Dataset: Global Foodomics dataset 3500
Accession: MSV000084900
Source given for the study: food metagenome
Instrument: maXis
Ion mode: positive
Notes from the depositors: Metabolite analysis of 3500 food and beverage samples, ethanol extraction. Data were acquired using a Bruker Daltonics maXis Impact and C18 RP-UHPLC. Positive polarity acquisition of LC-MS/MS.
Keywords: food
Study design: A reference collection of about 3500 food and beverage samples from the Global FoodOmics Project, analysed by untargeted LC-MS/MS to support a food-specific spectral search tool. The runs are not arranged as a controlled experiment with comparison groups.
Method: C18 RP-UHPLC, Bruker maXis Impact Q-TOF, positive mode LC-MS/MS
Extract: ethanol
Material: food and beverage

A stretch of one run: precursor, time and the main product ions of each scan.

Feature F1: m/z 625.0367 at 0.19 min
622.0288 (1000) 623.0316 (186) 540.0060 (122) 477.9890 (47) 558.0165 (40) 475.9935 (28) 393.9702 (27) 455.9873 (23) 413.9758 (17) 415.9729 (16) 541.0098 (15) 331.9536 (13) 351.9598 (10)

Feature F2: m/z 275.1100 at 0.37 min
275.1093 (1000) 176.0827 (110) 273.0980 (76) 170.9729 (53) 86.0967 (52) 202.0555 (50) 123.0460 (48) 125.0717 (48) 98.9758 (47) 139.1126 (47)

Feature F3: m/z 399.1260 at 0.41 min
399.1259 (1000) 381.1141 (103) 222.0770 (86) 205.0668 (48) 154.0481 (43) 204.0632 (30) 147.0455 (25) 70.0668 (22) 255.0151 (21) 178.0875 (21) 176.0702 (20) 237.0745 (20) 178.0517 (19) 202.0603 (18) 192.0500 (17) 170.9795 (17) 166.0855 (15) 221.0335 (14) 239.0858 (14) 237.0075 (14)

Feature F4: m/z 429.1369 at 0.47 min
429.1379 (1000) 245.1360 (477) 205.0682 (130) 245.0987 (115) 411.1279 (115) 251.0869 (85) 246.1044 (57) 239.0413 (56) 412.1264 (46) 206.0680 (43) 219.0806 (42) 127.0378 (41) 258.0757 (41) 246.1391 (34)

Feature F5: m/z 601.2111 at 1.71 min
287.1102 (1000) 289.1243 (164) 185.0413 (155) 321.0878 (121) 288.1146 (111) 303.0747 (107) 337.0898 (62) 337.1629 (36) 339.1027 (31) 219.0143 (29) 407.1563 (26) 290.1307 (25) 323.1055 (20) 335.1861 (20) 219.0546 (19) 201.0442 (15) 338.1019 (15) 357.0634 (13) 201.0075 (13) 304.0773 (13)

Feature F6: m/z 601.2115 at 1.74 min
287.1100 (1000) 185.0416 (158) 288.1138 (138) 289.1254 (114) 321.0846 (110) 303.0767 (107) 337.0931 (33) 219.0170 (30) 339.0986 (30) 201.0078 (30) 405.1398 (23) 186.0453 (23) 335.2161 (20) 255.0542 (20) 322.0861 (20) 290.1296 (16) 357.0609 (16) 279.1209 (14) 335.1169 (12) 125.0554 (12) 337.1646 (12) 335.1833 (12) 341.1567 (11) 338.0950 (11) 407.1645 (11) 339.1795 (11) 339.1399 (10)

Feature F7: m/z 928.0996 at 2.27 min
307.0793 (1000) 185.0430 (213) 308.0834 (180) 309.1628 (25) 186.0427 (23) 622.9677 (21)

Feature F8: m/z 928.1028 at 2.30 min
307.0788 (1000) 185.0430 (227) 308.0813 (140) 644.0157 (31) 309.0913 (25) 267.1179 (23) 465.4430 (22)

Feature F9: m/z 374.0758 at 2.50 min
163.0389 (1000) 135.0429 (172) 215.0515 (167) 164.0407 (153) 145.0287 (132) 117.0336 (79) 218.9939 (57) 165.0433 (49) 359.0657 (46) 197.0429 (44) 231.0146 (44) 237.0069 (40)

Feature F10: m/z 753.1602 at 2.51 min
399.0658 (1000) 400.0708 (217) 377.0905 (134) 401.0809 (88) 729.9388 (77) 219.0211 (59) 622.0308 (58) 129.0542 (40) 602.0316 (37) 540.0121 (34)

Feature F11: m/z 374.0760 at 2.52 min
163.0392 (1000) 215.0528 (160) 164.0429 (154) 135.0426 (102) 145.0273 (75) 117.0332 (62)

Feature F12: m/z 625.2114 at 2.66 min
622.0286 (1000) 623.0316 (266) 540.0063 (133) 477.9898 (52) 558.0164 (44) 393.9710 (34) 475.9932 (31) 455.9876 (27) 541.0085 (23) 413.9764 (19) 415.9721 (18) 331.9541 (17) 351.9610 (12) 289.9444 (12)

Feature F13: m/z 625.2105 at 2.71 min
622.0283 (1000) 623.0315 (260) 540.0059 (126) 477.9893 (57) 558.0175 (43) 475.9930 (32) 393.9696 (32) 455.9867 (29) 541.0089 (25) 413.9762 (21) 415.9719 (21) 331.9536 (18) 351.9589 (14) 289.9428 (10)

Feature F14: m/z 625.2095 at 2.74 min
622.0284 (1000) 623.0316 (263) 540.0059 (133) 477.9891 (50) 558.0175 (40) 475.9934 (35) 393.9714 (31) 455.9872 (28) 541.0087 (25) 413.9763 (22) 415.9724 (19) 331.9537 (17) 351.9602 (12) 289.9432 (12)

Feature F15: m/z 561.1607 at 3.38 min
399.1441 (1000) 387.1040 (360) 183.1510 (323) 365.0790 (262) 267.1177 (254) 91.0549 (222) 330.0416 (222)

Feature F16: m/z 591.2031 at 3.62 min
591.2032 (1000) 232.0693 (388) 429.1516 (253) 365.1158 (233) 351.1027 (172) 363.1088 (109) 219.0594 (100) 352.1100 (93) 137.0623 (81) 233.0751 (80) 323.1490 (79) 431.1514 (79) 366.1245 (78) 185.0817 (74) 185.0379 (62) 181.0903 (61) 338.0963 (57) 430.1543 (45) 127.0377 (44)

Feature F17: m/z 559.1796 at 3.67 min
559.1763 (1000) 557.2224 (126) 167.0695 (94) 397.1277 (90) 137.0590 (76) 367.1205 (70) 297.1295 (62) 295.1543 (56) 163.0359 (53) 287.1476 (51) 283.1156 (49)

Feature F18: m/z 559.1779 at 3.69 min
559.1771 (1000) 397.1187 (37) 137.0593 (34) 311.1467 (32) 131.0491 (32) 420.1076 (29) 219.0970 (29) 201.1272 (29) 203.0688 (28) 309.0916 (28) 313.1587 (28)

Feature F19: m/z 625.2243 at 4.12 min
622.0284 (1000) 623.0316 (271) 540.0060 (141) 477.9894 (54) 558.0173 (48) 475.9936 (37) 393.9715 (35) 455.9875 (31) 541.0085 (24) 413.9766 (22) 415.9707 (21) 331.9537 (20) 625.2264 (15) 351.9600 (15) 289.9438 (13) 205.0467 (11)

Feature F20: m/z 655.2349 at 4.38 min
655.2340 (1000) 205.0473 (411) 429.1500 (224) 415.1377 (187) 653.2151 (155) 249.0722 (115) 209.0788 (101) 381.1849 (89) 233.0726 (81) 232.0704 (80) 181.0472 (79) 279.0856 (69) 245.0691 (68) 197.0762 (67) 416.1342 (67) 223.0947 (67) 339.1412 (65) 175.0379 (64) 295.1524 (63) 323.1457 (60) 167.0689 (55) 343.1845 (55) 295.1132 (55) 441.1573 (54) 265.0352 (53) 277.0754 (51) 334.0621 (51)

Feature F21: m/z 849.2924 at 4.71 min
849.2941 (1000) 205.0488 (120) 831.2666 (67) 209.0796 (53) 399.1407 (52) 728.3007 (42) 417.1501 (41) 801.2921 (40) 429.1565 (39) 622.0197 (38) 847.4055 (37) 357.1344 (37) 267.1208 (36) 653.2127 (35) 443.2104 (34) 503.2021 (34) 832.2961 (34) 175.0394 (33) 329.1610 (32)

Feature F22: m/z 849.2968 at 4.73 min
849.2935 (1000) 205.0476 (123) 439.1396 (57) 415.1427 (53) 175.0368 (40) 403.1384 (38) 429.1499 (33) 234.0912 (31) 603.0875 (31) 652.2095 (31) 123.0396 (30) 847.2838 (30) 607.2218 (30) 623.1849 (30) 469.1484 (28) 197.0782 (26) 643.2157 (26) 473.3202 (25) 207.0558 (23) 831.2811 (23) 303.0490 (21) 151.0731 (21) 163.0742 (21) 385.1220 (21) 301.0351 (20)

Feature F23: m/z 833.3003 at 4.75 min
833.2991 (1000) 205.0468 (218) 429.1487 (77) 415.1371 (75) 123.0418 (74) 165.0915 (68) 209.0760 (68) 167.0701 (63) 137.0579 (48) 636.2293 (43) 355.1143 (42) 423.1356 (37) 233.0798 (36) 410.1338 (36) 637.2310 (36) 445.1493 (33) 283.1236 (31) 803.3106 (31) 191.0706 (29) 385.1328 (28) 271.1134 (27) 383.1427 (26)

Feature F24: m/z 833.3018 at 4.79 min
833.3015 (1000) 205.0478 (209) 636.2126 (68) 831.2964 (51) 429.1493 (47) 209.0828 (40) 411.1419 (35) 639.2450 (34) 637.2214 (34) 191.0713 (33) 207.0633 (33) 123.0423 (31) 415.1372 (31) 210.0912 (29) 423.1512 (27) 430.1564 (27) 453.2127 (26) 175.0367 (25) 197.0750 (24) 387.1314 (22) 221.0810 (21) 389.1608 (21) 459.2128 (21) 342.1461 (20)

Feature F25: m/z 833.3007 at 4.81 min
833.2965 (1000) 205.0482 (229) 455.1710 (120) 429.1555 (107) 423.1403 (96) 191.0684 (84) 831.2859 (82) 638.2223 (79) 175.0366 (73) 209.0792 (72) 415.1387 (61) 207.0964 (59) 636.2122 (57) 637.2168 (52) 181.0521 (50) 234.0841 (48) 311.1506 (44) 219.0653 (43) 325.1140 (43) 149.0560 (38) 167.0739 (37) 455.2203 (37) 237.1082 (36) 211.0927 (35) 356.1099 (35) 137.0631 (33) 385.1270 (33) 589.2002 (33)

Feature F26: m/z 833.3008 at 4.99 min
833.3008 (1000) 831.2793 (237) 175.0367 (185) 205.0471 (82) 453.1547 (59) 429.1544 (42) 415.1331 (35) 635.2113 (33) 637.2320 (28) 636.2227 (27) 638.2229 (22) 176.0384 (22) 607.2185 (21) 207.0667 (19) 441.1462 (18) 605.1971 (17) 649.2363 (16) 455.2301 (15) 455.1616 (14) 209.0805 (14) 267.1262 (14) 387.1366 (14) 445.1436 (14) 315.1300 (14) 177.0892 (14) 418.1595 (13) 233.0797 (13) 439.1390 (13)

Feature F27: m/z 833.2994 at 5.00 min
833.3000 (1000) 831.2803 (333) 205.0479 (267) 175.0348 (106) 415.1395 (70) 429.1527 (61) 137.0593 (51) 417.1457 (39) 387.1436 (39) 453.1452 (37) 207.0641 (36) 409.1345 (33) 206.0495 (32) 637.2158 (32) 249.0717 (28) 455.2274 (22) 211.0954 (22) 635.2033 (21) 367.1752 (21) 430.1460 (21) 605.2037 (21) 181.0842 (21) 636.2119 (20) 307.1454 (20) 193.0872 (19) 487.2100 (18) 211.1369 (18) 291.1266 (18)

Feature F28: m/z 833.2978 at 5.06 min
833.3002 (1000) 831.2845 (138) 175.0356 (121) 205.0462 (92) 453.1537 (76) 636.2172 (47) 637.2248 (38) 417.1580 (37) 197.0776 (34) 176.0428 (25) 207.0666 (24) 429.1528 (21) 209.0791 (20) 423.1565 (19) 453.2065 (17) 181.0506 (17) 471.2199 (16) 395.1256 (16) 387.1469 (15) 123.0434 (15) 638.2315 (14) 416.1455 (14) 237.1131 (13) 329.1587 (13) 267.0882 (12) 483.1636 (12) 191.0731 (12) 425.1480 (12)

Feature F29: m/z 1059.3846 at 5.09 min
1059.3848 (1000) 1057.3667 (178) 649.2308 (82) 834.2900 (70) 167.0689 (63) 679.2240 (52) 207.0645 (45) 622.0417 (44) 209.0830 (42) 833.3045 (39) 981.3653 (38) 415.1379 (37) 680.2224 (37) 209.1186 (36) 418.1537 (36)

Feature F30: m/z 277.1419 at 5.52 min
201.0459 (1000) 219.0559 (247) 173.0525 (73) 277.1385 (60) 202.0494 (57) 121.0643 (55) 139.0071 (54) 173.0945 (49) 123.0787 (48) 174.0562 (44)

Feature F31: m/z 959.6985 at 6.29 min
425.3411 (1000) 407.3320 (814) 205.1586 (674) 453.3358 (528) 201.1630 (526) 471.3454 (502) 223.1683 (357) 426.3447 (330) 247.1683 (323) 408.3350 (268) 189.1638 (220) 207.1748 (212) 454.3382 (176) 187.1470 (175) 435.3267 (148) 472.3495 (135) 219.1766 (125) 203.1789 (122) 409.3457 (121) 389.3226 (92) 427.3489 (91) 206.1619 (89) 443.3531 (81) 489.3573 (78) 213.1650 (77) 436.3279 (77) 202.1652 (75) 175.1492 (65)

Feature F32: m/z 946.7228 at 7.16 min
455.3510 (1000) 191.1795 (486) 409.3486 (410) 437.3414 (311) 456.3552 (263) 201.1637 (205) 427.3561 (197) 203.1791 (161) 219.1744 (155) 410.3505 (142) 473.3615 (122) 438.3433 (89) 391.3356 (89) 192.1835 (80) 247.1693 (78) 187.1485 (72) 411.3579 (62) 457.3636 (47) 175.1475 (47) 428.3617 (45) 265.1797 (44) 189.1635 (44) 221.1893 (42) 207.1737 (42) 217.1944 (41) 220.1788 (41) 179.1422 (39) 202.1677 (34)

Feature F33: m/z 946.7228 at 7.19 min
455.3529 (1000) 409.3468 (835) 191.1796 (443) 437.3413 (387) 456.3567 (385) 203.1800 (307) 427.3561 (287) 410.3513 (234) 201.1643 (184) 189.1635 (159) 438.3423 (137) 428.3604 (123) 207.1719 (119) 391.3368 (118) 192.1821 (113) 219.1759 (101) 205.1605 (100) 473.3635 (97) 187.1484 (94) 247.1706 (82) 202.1674 (82) 217.1969 (73) 411.3538 (69) 204.1860 (67) 457.3591 (65) 163.1471 (65) 249.1851 (64) 177.1612 (58)

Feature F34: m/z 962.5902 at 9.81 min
962.5896 (1000) 683.3617 (96) 681.3469 (76) 684.3676 (23) 682.3460 (19) 736.5387 (17) 137.0578 (16) 799.5268 (16) 800.5327 (12) 211.0935 (11) 255.1173 (11) 179.1056 (10)

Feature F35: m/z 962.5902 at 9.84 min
962.5917 (1000) 681.3451 (91) 683.3653 (78) 736.5397 (35) 253.1047 (31) 684.3627 (27) 197.0762 (26) 123.0419 (22) 471.2195 (21) 617.5122 (19) 237.1110 (19) 195.0990 (18) 269.1377 (17) 137.0566 (17) 295.1523 (17) 529.2584 (17) 959.4845 (17) 682.3536 (16) 223.0920 (15) 519.2949 (15) 311.1454 (15) 341.1562 (14) 347.0894 (14) 799.5247 (14) 425.2079 (14) 285.1291 (13) 441.2073 (13) 271.1159 (13)

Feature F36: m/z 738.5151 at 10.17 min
597.4886 (1000) 598.4910 (460) 599.4935 (89) 123.0426 (57) 263.2368 (52) 121.1007 (51) 197.0786 (45) 335.2556 (41) 306.2820 (40) 95.0856 (39) 209.0788 (34) 123.1167 (32) 304.2621 (32) 261.2227 (32) 161.1326 (31) 135.1173 (29) 109.1017 (27) 137.0586 (26) 211.0927 (24) 237.1089 (24) 337.2761 (24) 323.1463 (23) 133.1024 (23) 181.0839 (22) 149.1326 (22) 385.1830 (21) 81.0718 (20) 381.1863 (20)

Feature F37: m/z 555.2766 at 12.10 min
123.0415 (1000) 209.0780 (812) 237.1092 (712) 181.0821 (564) 295.1130 (538) 137.0568 (516) 311.1464 (434) 295.1492 (421) 195.0970 (368) 197.0772 (365) 251.1252 (359) 309.1660 (330) 223.0925 (326) 179.0674 (314) 193.0839 (313) 239.0873 (307) 253.1027 (256) 267.1189 (251) 179.1043 (249) 555.2767 (247) 235.1306 (245) 323.1467 (244) 221.1149 (227) 177.0874 (216) 121.0634 (215) 281.1346 (211) 253.1412 (208) 552.6346 (203)

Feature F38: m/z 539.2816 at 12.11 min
282.2787 (1000) 123.0411 (469) 237.1097 (352) 299.3050 (256) 295.1491 (253) 283.2829 (229) 181.0835 (208) 279.1192 (199) 137.0571 (175) 251.1265 (165) 539.2814 (156) 235.1311 (152) 267.1206 (147) 537.3000 (147) 179.0674 (146) 195.0985 (146) 307.1495 (134) 197.0792 (133) 295.1146 (131) 293.1311 (122) 193.0852 (122) 209.0769 (122) 223.0928 (122) 221.1132 (114) 277.1399 (107) 537.2528 (103) 281.2961 (101) 177.0869 (98)

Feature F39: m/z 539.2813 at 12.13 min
282.2800 (1000) 123.0407 (569) 237.1107 (399) 209.0792 (329) 295.1508 (325) 235.1305 (242) 537.2624 (237) 299.3043 (205) 179.0689 (199) 193.0860 (184) 323.1438 (181) 137.0571 (179) 195.0998 (177) 293.1360 (176) 251.1268 (175) 181.0825 (171) 283.2794 (166) 267.1207 (155) 295.1172 (155) 283.1125 (148) 197.0787 (143) 279.1177 (141) 177.0875 (134) 223.0946 (130) 279.1559 (127) 539.2750 (126) 281.2956 (122) 123.0809 (119)

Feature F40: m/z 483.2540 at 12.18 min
123.0412 (1000) 237.1102 (940) 209.0766 (524) 295.1538 (487) 181.0827 (457) 195.0996 (394) 179.0671 (391) 223.0944 (371) 481.2381 (362) 197.0796 (359) 193.0841 (355) 235.1299 (355) 137.0576 (342) 267.1201 (329) 221.1154 (286) 253.1045 (261) 163.0708 (252) 251.1260 (246) 121.0624 (233) 239.0883 (225) 293.1356 (225) 255.1208 (215) 177.0865 (208) 481.2811 (190) 309.1683 (189) 265.1039 (185) 323.1479 (179) 249.1087 (179)

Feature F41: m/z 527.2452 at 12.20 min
209.0783 (1000) 123.0410 (942) 193.0824 (402) 137.0567 (383) 295.1515 (379) 267.1197 (373) 179.0684 (362) 237.1093 (336) 283.1156 (328) 235.1320 (310) 181.0825 (294) 251.1276 (287) 221.1137 (282) 223.0968 (281) 271.1136 (276) 197.0781 (263) 211.0941 (249) 249.1116 (234) 165.0907 (228) 163.0712 (222) 195.0999 (222) 295.1173 (221) 191.0672 (207) 225.0701 (207) 251.0914 (206) 207.1016 (194) 525.2748 (193) 255.1203 (188)

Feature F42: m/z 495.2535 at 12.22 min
123.0414 (1000) 237.1095 (685) 193.0824 (639) 267.1194 (421) 493.2325 (375) 295.1508 (324) 223.0938 (323) 195.0979 (308) 179.0673 (300) 251.1227 (281) 137.0578 (278) 181.0837 (272) 177.0888 (268) 495.2525 (265) 209.0773 (259) 221.1141 (231) 253.1033 (224) 235.1336 (219) 293.1360 (218) 251.0894 (209) 121.0630 (194) 311.1452 (194) 197.0786 (185) 249.1104 (184) 265.1044 (178) 164.0795 (168) 309.1659 (161) 211.0942 (157)

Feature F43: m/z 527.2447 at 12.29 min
123.0416 (1000) 209.0782 (742) 181.0843 (475) 197.0776 (450) 237.1113 (450) 267.1210 (429) 223.0926 (338) 253.1046 (307) 193.0832 (300) 265.1056 (286) 137.0564 (284) 283.1176 (264) 251.1250 (260) 207.0988 (226) 195.0984 (218) 295.1511 (215) 177.0863 (203) 165.0515 (201) 279.1187 (194) 527.2420 (187) 121.0628 (186) 183.0612 (184) 311.1457 (184) 525.2766 (168) 221.0777 (162) 211.0959 (157) 255.1222 (157) 179.0672 (149)

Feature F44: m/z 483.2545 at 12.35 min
123.0412 (1000) 209.0776 (919) 237.1080 (832) 137.0562 (571) 179.0675 (503) 223.0941 (497) 181.0830 (483) 267.1228 (413) 193.0830 (403) 195.0985 (382) 295.1525 (382) 251.1260 (357) 351.1782 (333) 179.1048 (323) 483.2551 (302) 121.0624 (291) 253.1056 (287) 293.1369 (282) 291.1564 (280) 481.2625 (275) 283.1141 (273) 235.1306 (249) 197.0788 (247) 277.1424 (247) 239.0891 (242) 221.1157 (241) 163.0731 (237) 165.0533 (215)

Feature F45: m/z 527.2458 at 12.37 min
123.0416 (1000) 209.0780 (625) 237.1095 (536) 197.0779 (514) 181.0830 (413) 267.1212 (374) 283.1146 (368) 223.0943 (357) 137.0575 (333) 193.0829 (313) 195.0983 (286) 295.1517 (272) 295.1149 (214) 525.2957 (202) 251.0889 (199) 179.0669 (196) 255.1234 (194) 251.1252 (193) 311.1461 (192) 325.1587 (178) 221.1148 (172) 211.0957 (171) 165.0516 (171) 341.1521 (166) 179.1045 (159) 281.1375 (153) 279.1185 (141) 249.1083 (136)

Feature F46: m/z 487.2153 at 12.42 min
209.0781 (1000) 123.0415 (659) 197.0786 (492) 181.0829 (480) 283.1151 (271) 193.0828 (248) 137.0560 (234) 223.0921 (219) 138.0629 (181) 195.0969 (172) 251.0873 (167) 183.0636 (164) 179.0677 (163) 267.1221 (156) 255.1190 (155) 251.1261 (141) 211.0947 (131) 297.1313 (130) 221.1147 (126) 281.1349 (119) 177.0866 (118) 237.1078 (115) 121.0620 (113) 235.1281 (107) 253.1411 (107) 249.1094 (105) 207.0976 (102) 431.3560 (99)

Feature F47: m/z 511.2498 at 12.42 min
123.0418 (1000) 209.0786 (963) 181.0829 (729) 267.1197 (714) 197.0794 (549) 137.0574 (516) 179.0672 (451) 237.1098 (434) 195.0974 (418) 193.0836 (403) 251.1263 (386) 509.2537 (380) 323.1494 (372) 511.2542 (369) 265.1046 (363) 121.0615 (329) 325.1642 (313) 253.1068 (310) 223.0937 (304) 295.1151 (298) 249.1073 (297) 281.1331 (274) 293.1361 (269) 307.1511 (260) 311.1474 (260) 295.1522 (254) 177.0874 (253) 221.1164 (252)

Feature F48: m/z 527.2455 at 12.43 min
123.0407 (1000) 209.0779 (626) 283.1148 (469) 237.1095 (460) 267.1208 (400) 181.0822 (387) 137.0572 (380) 251.1231 (379) 193.0822 (338) 325.1610 (311) 223.0910 (307) 295.1511 (292) 197.0771 (278) 179.0686 (266) 177.0878 (226) 311.1433 (224) 235.1317 (222) 253.1045 (221) 195.0982 (219) 211.0923 (213) 165.0522 (209) 323.1466 (207) 525.2687 (203) 279.1207 (197) 251.0916 (192) 164.0802 (192) 295.1145 (186) 221.1157 (185)

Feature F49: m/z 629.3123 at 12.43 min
123.0418 (1000) 209.0786 (661) 237.1092 (545) 323.1472 (542) 329.1570 (510) 341.1570 (465) 197.0778 (462) 137.0567 (390) 193.0848 (382) 195.0991 (361) 311.1440 (360) 267.1184 (327) 211.0907 (321) 181.0843 (312) 251.1259 (291) 327.1413 (276) 357.1543 (265) 325.1625 (262) 385.1838 (261) 223.0956 (255) 369.1863 (248) 255.1225 (247) 309.1673 (244) 253.1071 (221) 179.0687 (218) 367.1719 (197) 235.1313 (195) 295.1513 (192)

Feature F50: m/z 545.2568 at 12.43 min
123.0412 (1000) 209.0779 (687) 197.0788 (594) 181.0830 (542) 137.0569 (513) 255.1207 (511) 543.4343 (373) 283.1132 (372) 193.0827 (370) 195.1014 (352) 211.0938 (288) 207.0993 (275) 239.0888 (270) 267.1204 (261) 179.0675 (226) 487.4000 (215) 295.1498 (212) 237.1111 (209) 271.1164 (205) 297.1318 (189) 545.2584 (188) 543.3702 (186) 295.1180 (179) 165.0507 (178) 311.1444 (177) 323.1454 (176) 341.1555 (175) 223.0953 (172)

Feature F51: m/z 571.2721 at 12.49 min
123.0412 (1000) 181.0838 (634) 197.0782 (571) 137.0573 (520) 237.1110 (514) 295.1522 (455) 209.0776 (437) 311.1455 (409) 193.0841 (389) 329.1585 (389) 253.1043 (372) 195.0993 (364) 325.1599 (334) 283.1177 (319) 179.0678 (301) 323.1465 (298) 211.0934 (276) 223.0938 (271) 251.1259 (267) 267.1210 (242) 183.0632 (234) 327.1404 (232) 255.1225 (219) 177.0893 (204) 265.1088 (202) 263.1253 (192) 293.1339 (188) 569.2855 (186)
